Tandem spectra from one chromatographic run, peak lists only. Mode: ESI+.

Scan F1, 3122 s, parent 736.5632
184.0189 : 100.0 / 185.0070 : 50.1 / 186.0073 : 48.9 / 187.0096 : 12.5 / 677.5798 : 7.8

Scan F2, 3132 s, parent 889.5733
629.5966 : 100.0 / 283.0173 : 35.0 / 706.6957 : 31.2 / 871.6654 : 16.5 / 607.7599 : 11.4 / 283.9866 : 9.3 / 627.6780 : 8.0 / 605.5004 : 6.2 / 706.0051 : 6.1 / 628.7791 : 5.7

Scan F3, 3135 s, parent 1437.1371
915.6376 : 100.0 / 732.6082 : 100.0 / 705.6780 : 61.2 / 746.6293 : 8.9 / 704.9816 : 4.9

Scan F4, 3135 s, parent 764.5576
183.9636 : 100.0 / 623.5316 : 16.6 / 524.3518 : 11.1

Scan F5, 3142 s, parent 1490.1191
758.7091 : 100.0 / 732.6698 : 98.0 / 759.6862 : 65.1 / 733.6788 : 57.9 / 772.6665 : 14.2 / 746.6724 : 13.5 / 747.7239 : 9.5 / 773.7571 : 8.9 / 1432.1445 : 7.9 / 915.7250 : 5.7

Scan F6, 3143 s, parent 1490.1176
758.6171 : 100.0 / 732.6328 : 94.2 / 772.6843 : 14.5 / 746.6503 : 12.7 / 941.6755 : 5.9 / 915.6552 : 5.6 / 1431.1143 : 5.6

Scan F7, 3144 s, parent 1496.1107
764.6547 : 100.0 / 732.6486 : 84.1 / 765.6489 : 77.7 / 733.6388 : 63.2 / 778.6992 : 12.9 / 746.6763 : 11.1 / 779.6599 : 10.8 / 747.7295 : 7.6 / 915.6989 : 7.4 / 1438.1453 : 7.2

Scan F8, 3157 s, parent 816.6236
631.6616 : 100.0 / 184.0359 : 34.2 / 758.8042 : 28.3 / 630.7415 : 17.0 / 605.6614 : 10.4 / 629.6624 : 10.2 / 757.6494 : 9.9 / 718.5693 : 8.4 / 799.6991 : 7.4 / 617.7106 : 4.8

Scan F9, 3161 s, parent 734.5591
184.0349 : 100.0 / 185.0346 : 29.5 / 186.0457 : 11.8

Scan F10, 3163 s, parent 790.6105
732.5629 : 100.0 / 184.0025 : 72.6 / 605.5963 : 35.0 / 591.5895 : 19.7 / 692.5141 : 11.5 / 649.6007 : 5.9 / 524.3187 : 5.5 / 604.7935 : 4.6

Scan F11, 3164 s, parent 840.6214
655.6493 : 100.0 / 782.6832 : 59.6 / 654.6463 : 15.1 / 653.6340 : 10.6 / 699.7076 : 5.6

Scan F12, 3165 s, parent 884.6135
824.6725 : 100.0 / 504.5441 : 38.6 / 628.2491 : 19.8 / 655.7333 : 19.4 / 184.0325 : 15.4 / 691.9230 : 12.9 / 308.2523 : 11.6 / 477.4032 : 11.2 / 685.8873 : 11.0 / 283.0450 : 10.1

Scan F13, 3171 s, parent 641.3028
624.1433 : 100.0 / 267.1751 : 62.6 / 339.9765 : 25.6

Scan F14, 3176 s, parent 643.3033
95.0853 : 100.0 / 109.1010 : 79.8 / 97.1011 : 55.6 / 342.0009 : 41.4 / 111.1165 : 41.2 / 267.2397 : 38.3 / 432.0558 : 37.9 / 93.0691 : 36.2 / 101.9959 : 32.4 / 105.0073 : 31.5

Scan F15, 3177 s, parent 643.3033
626.2964 : 100.0 / 267.2193 : 33.3 / 268.2181 : 18.3 / 341.2216 : 15.9 / 625.2194 : 13.5 / 341.9793 : 11.8 / 269.2413 : 11.8 / 340.0413 : 4.7 / 623.8677 : 4.5 / 249.2882 : 4.2

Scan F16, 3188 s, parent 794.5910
183.9975 : 100.0 / 653.6983 : 46.0 / 185.0900 : 19.3 / 609.7011 : 19.1 / 652.6836 : 12.2 / 186.0726 : 9.7 / 607.7905 : 8.6 / 751.7089 : 8.5 / 776.6658 : 8.3 / 608.7594 : 7.5

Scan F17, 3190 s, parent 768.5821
183.9854 : 100.0 / 709.5706 : 29.0 / 184.9945 : 27.4 / 627.6411 : 14.4 / 670.5543 : 11.8 / 186.0296 : 9.5 / 585.7239 : 5.2

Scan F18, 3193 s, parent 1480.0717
759.6163 : 100.0 / 721.6376 : 83.6 / 758.6353 : 63.8 / 720.5845 : 53.5 / 760.6343 : 50.6 / 722.6214 : 37.6 / 773.7571 : 14.0 / 772.7411 : 12.1 / 735.7348 : 11.3 / 1421.1731 : 10.7

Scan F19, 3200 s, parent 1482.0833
760.7220 : 100.0 / 722.6903 : 90.6 / 761.7040 : 74.5 / 759.7007 : 54.5 / 721.6945 : 48.6 / 723.6500 : 39.3 / 792.7264 : 38.7 / 762.7446 : 35.4 / 720.7891 : 34.1 / 690.7150 : 15.8

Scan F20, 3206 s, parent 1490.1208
758.6658 : 100.0 / 732.6212 : 91.9 / 746.6542 : 14.0 / 772.7128 : 13.8 / 941.7405 : 7.3 / 915.7699 : 5.6 / 1431.0931 : 4.9

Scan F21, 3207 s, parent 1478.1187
758.6279 : 100.0 / 720.6218 : 88.0 / 772.6838 : 15.8 / 734.6357 : 12.8 / 941.6908 : 5.9 / 903.7068 : 5.4 / 1419.0975 : 5.4

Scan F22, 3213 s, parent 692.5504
184.0363 : 100.0 / 185.0038 : 24.5 / 185.9899 : 9.5

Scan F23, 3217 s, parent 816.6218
184.0734 : 100.0 / 631.5646 : 22.0 / 605.5504 : 14.1 / 718.4915 : 8.4

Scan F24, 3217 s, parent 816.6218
631.6593 : 100.0 / 605.6220 : 25.1 / 675.5431 : 10.4 / 758.6356 : 10.3 / 757.5548 : 7.3 / 718.6819 : 5.8 / 630.8178 : 5.7 / 183.9884 : 4.1

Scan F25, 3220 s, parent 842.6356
657.6467 : 100.0 / 183.9369 : 64.7 / 784.6815 : 17.9 / 656.6490 : 15.5 / 655.6683 : 9.4 / 783.6274 : 5.9

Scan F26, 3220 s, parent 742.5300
184.0735 : 100.0 / 601.5108 : 14.8 / 146.9819 : 11.3 / 314.2773 : 7.7 / 559.4689 : 5.9 / 313.2740 : 5.7 / 537.4882 : 5.7

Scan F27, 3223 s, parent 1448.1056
758.6589 : 100.0 / 690.6025 : 81.3 / 772.6611 : 12.7 / 704.6358 : 10.6 / 941.6434 : 8.3 / 1389.0898 : 5.3 / 873.7073 : 4.8

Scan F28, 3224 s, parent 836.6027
651.6666 : 100.0 / 184.0011 : 84.9 / 184.9963 : 22.4 / 186.0833 : 5.6

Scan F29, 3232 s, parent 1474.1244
785.6387 : 100.0 / 784.5990 : 97.7 / 690.5387 : 86.5 / 691.5734 : 63.4 / 798.6783 : 14.1 / 799.6060 : 13.5 / 716.6487 : 12.9 / 704.5420 : 12.5 / 968.7506 : 11.7 / 717.6570 : 10.9

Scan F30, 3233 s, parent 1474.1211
784.6669 : 100.0 / 690.6244 : 71.1 / 798.6844 : 17.4 / 704.6859 : 11.4 / 716.7015 : 9.2 / 758.6708 : 9.2 / 967.8091 : 7.1 / 1415.3077 : 4.8

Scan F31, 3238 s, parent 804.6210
605.6569 : 100.0 / 649.6256 : 18.8 / 746.6891 : 17.6 / 745.6087 : 11.2

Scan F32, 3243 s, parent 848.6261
222.0139 : 100.0 / 184.0734 : 71.5 / 649.5176 : 65.3 / 747.4904 : 29.1 / 665.4390 : 25.7 / 627.5377 : 21.8 / 120.9661 : 16.0 / 124.0366 : 12.3 / 341.3057 : 11.5 / 198.0915 : 7.1

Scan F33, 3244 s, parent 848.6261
747.5555 : 100.0 / 665.5345 : 36.2 / 649.5898 : 32.4 / 221.9865 : 29.3 / 790.7554 : 25.0 / 663.7595 : 17.2 / 830.8172 : 15.1 / 566.3526 : 14.3 / 789.7139 : 13.4 / 605.7437 : 12.0

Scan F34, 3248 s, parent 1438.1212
692.6442 : 100.0 / 746.6537 : 77.1 / 760.6506 : 15.4 / 747.6186 : 12.1 / 706.6509 : 11.1 / 691.6797 : 10.8 / 929.6632 : 10.8 / 690.6234 : 8.4 / 1379.1306 : 4.7

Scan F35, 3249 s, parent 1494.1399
747.6512 : 100.0 / 746.6761 : 72.6 / 748.6475 : 39.5 / 761.6791 : 17.0 / 760.6461 : 12.1 / 930.7125 : 6.7 / 762.6917 : 6.2 / 929.7979 : 4.6

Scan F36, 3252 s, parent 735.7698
369.3785 : 100.0 / 368.3995 : 98.5 / 376.2267 : 58.5 / 350.2131 : 27.9 / 361.2386 : 14.6 / 718.5630 : 13.3 / 387.2867 : 12.7

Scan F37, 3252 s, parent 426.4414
408.4218 : 100.0 / 409.3347 : 68.5 / 259.1254 : 31.3 / 314.3756 : 22.8 / 396.4427 : 21.7 / 261.2537 : 13.7 / 366.4053 : 12.4 / 341.1354 : 12.1 / 410.2131 : 10.3 / 352.2178 : 9.4

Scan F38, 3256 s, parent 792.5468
651.6468 : 100.0 / 184.0307 : 18.3 / 607.6673 : 17.7

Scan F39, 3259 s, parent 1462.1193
746.6143 : 100.0 / 716.5670 : 98.6 / 747.6088 : 80.0 / 717.5684 : 71.3 / 760.5533 : 18.0 / 730.5983 : 12.5 / 761.6348 : 11.3 / 1404.0272 : 10.3 / 731.6160 : 10.3 / 929.6259 : 7.8

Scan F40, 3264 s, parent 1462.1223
746.6561 : 100.0 / 716.6404 : 93.3 / 760.7461 : 14.1 / 730.6866 : 12.5 / 929.7408 : 7.6 / 1403.1478 : 6.4 / 899.7836 : 5.4

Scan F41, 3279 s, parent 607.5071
279.2169 : 100.0 / 551.3239 : 32.9 / 589.5980 : 14.4 / 266.2281 : 6.8 / 265.2382 : 5.9 / 309.2006 : 4.5 / 261.2547 : 4.3 / 267.2178 : 4.2

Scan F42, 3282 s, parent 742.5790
601.5851 : 100.0 / 184.0127 : 46.2 / 682.5468 : 12.7 / 683.5225 : 6.8

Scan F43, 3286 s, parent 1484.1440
718.6222 : 100.0 / 766.6225 : 77.5 / 780.6249 : 14.1 / 767.6011 : 13.2 / 717.6564 : 12.0 / 732.6508 : 10.4 / 716.5948 : 10.0 / 949.6194 : 8.7 / 768.6356 : 6.6 / 1425.1603 : 5.8

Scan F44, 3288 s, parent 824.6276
639.7574 : 100.0 / 184.0177 : 61.6 / 766.7057 : 51.0 / 625.6002 : 48.4 / 184.9874 : 17.1 / 742.7632 : 13.9 / 765.6682 : 13.8 / 723.7291 : 11.2 / 806.8201 : 8.5 / 627.6419 : 7.2

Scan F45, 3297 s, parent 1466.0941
719.6613 : 100.0 / 747.6505 : 93.5 / 720.6407 : 75.3 / 718.6390 : 66.2 / 732.6836 : 64.0 / 746.6437 : 63.2 / 748.6724 : 58.6 / 734.6647 : 56.0 / 918.7249 : 26.8 / 731.9409 : 24.9

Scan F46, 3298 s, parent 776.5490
391.3478 : 100.0 / 390.3419 : 69.5 / 392.3350 : 51.0 / 386.3389 : 30.1 / 758.6465 : 25.7 / 385.3640 : 18.6 / 387.3369 : 18.2 / 757.6456 : 5.9 / 591.5947 : 5.9 / 635.6013 : 5.0

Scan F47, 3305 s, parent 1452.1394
718.6134 : 100.0 / 734.5977 : 65.5 / 748.5975 : 13.5 / 732.6519 : 10.7 / 917.6320 : 8.5 / 717.7133 : 6.1 / 1393.1506 : 4.8 / 735.6179 : 4.6

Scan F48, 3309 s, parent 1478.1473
718.6697 : 100.0 / 760.7092 : 65.6 / 719.6686 : 62.8 / 761.6781 : 45.9 / 744.6998 : 23.8 / 745.6962 : 16.1 / 774.6989 : 13.7 / 734.6978 : 12.2 / 735.6686 : 10.6 / 732.6828 : 10.2

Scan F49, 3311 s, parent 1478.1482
718.6997 : 100.0 / 760.6710 : 71.9 / 744.7159 : 21.5 / 774.6894 : 15.0 / 732.7026 : 12.3 / 734.6667 : 12.2 / 943.7292 : 10.6 / 717.8166 : 6.4 / 1419.2216 : 5.2

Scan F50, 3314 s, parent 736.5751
184.0736 : 100.0 / 185.0771 : 25.6 / 186.0778 : 11.1

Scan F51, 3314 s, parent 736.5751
184.0118 : 100.0 / 185.0104 : 26.2 / 185.9898 : 11.9

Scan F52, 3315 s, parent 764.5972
184.0737 : 100.0 / 186.0779 : 45.7 / 185.0772 : 41.5 / 187.0816 : 9.4 / 124.9999 : 8.9

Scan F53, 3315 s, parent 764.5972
184.0075 : 100.0 / 185.0249 : 48.3 / 186.0221 : 46.2 / 705.5887 : 12.5 / 187.0012 : 12.0

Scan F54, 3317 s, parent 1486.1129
718.7299 : 100.0 / 768.8058 : 100.0 / 742.6477 : 37.8 / 782.7890 : 37.1 / 744.6188 : 28.8 / 783.8572 : 17.6 / 776.6755 : 13.2 / 743.7007 : 11.3 / 482.4109 : 11.0 / 794.6206 : 10.9

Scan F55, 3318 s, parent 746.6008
183.9906 : 100.0 / 703.4979 : 83.2 / 184.9685 : 18.5 / 605.5427 : 13.2 / 185.9880 : 7.0 / 623.5796 : 6.8 / 746.6099 : 5.3 / 386.2542 : 5.1

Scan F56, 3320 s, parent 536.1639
281.0515 : 100.0 / 299.0622 : 70.1 / 415.0373 : 52.0 / 149.0450 : 48.1 / 344.9771 : 16.4 / 341.0181 : 15.3 / 221.0847 : 14.3 / 147.0658 : 14.2 / 326.9663 : 12.5 / 223.0639 : 11.3

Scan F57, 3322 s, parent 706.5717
183.9724 : 100.0 / 706.5620 : 59.9 / 266.1995 : 38.2

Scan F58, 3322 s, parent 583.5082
279.2638 : 100.0 / 565.5839 : 33.6 / 269.2114 : 25.7 / 491.5493 : 18.9 / 285.2035 : 18.1 / 203.1454 : 9.5 / 509.5792 : 8.3 / 277.2423 : 7.6 / 547.6213 : 6.5 / 135.0880 : 6.0

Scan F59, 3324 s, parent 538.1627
283.0486 : 100.0 / 417.0349 : 92.0 / 281.0513 : 86.9 / 149.0449 : 79.2 / 301.0590 : 70.8 / 299.0616 : 60.5 / 282.0515 : 42.4 / 300.0623 : 27.1 / 147.0655 : 26.1 / 151.0416 : 25.3

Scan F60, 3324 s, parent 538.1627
521.1951 : 100.0 / 505.1606 : 36.1 / 283.0810 : 10.7 / 281.0751 : 6.7

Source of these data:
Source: Homo sapiens
Acquired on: LTQ Orbitrap Velos
This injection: treatment: icMERS-CoV infection; material: Calu-3 2B4 cells; method: lipidomics, positive mode; time: 12 hours
Study: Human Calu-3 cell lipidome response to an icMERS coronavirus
